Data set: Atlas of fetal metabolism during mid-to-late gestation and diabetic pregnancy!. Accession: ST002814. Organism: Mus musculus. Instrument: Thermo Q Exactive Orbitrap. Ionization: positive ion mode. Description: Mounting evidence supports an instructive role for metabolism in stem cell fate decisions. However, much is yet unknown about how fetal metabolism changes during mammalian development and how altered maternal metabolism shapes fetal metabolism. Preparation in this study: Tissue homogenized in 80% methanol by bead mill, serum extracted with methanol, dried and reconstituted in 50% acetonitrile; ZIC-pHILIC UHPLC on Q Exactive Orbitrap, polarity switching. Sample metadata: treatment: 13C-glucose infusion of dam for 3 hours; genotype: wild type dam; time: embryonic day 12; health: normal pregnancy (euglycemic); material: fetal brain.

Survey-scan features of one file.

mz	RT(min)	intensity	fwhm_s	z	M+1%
254.149	27.22	4.6e3	31	-	-
194.153	27.28	7.4e3	48	-	-
211.143	27.33	5.4e3	42	-	-
319.165	27.33	5.4e3	38	-	-
291.067	27.33	4.2e3	17	-	-
210.185	27.33	4.1e3	27	-	-
118.100	27.40	4.1e3	24	-	-
212.177	27.45	3.6e4	17	-	-
196.117	27.45	5.2e3	34	-	-
137.024	27.45	5.2e3	35	-	-
134.081	27.45	4.5e3	59	-	-
212.116	27.57	1.0e4	24	-	-
468.387	27.57	5.0e3	28	-	-
388.340	27.57	4.1e3	21	-	-
104.082	27.57	3.9e3	35	-	-
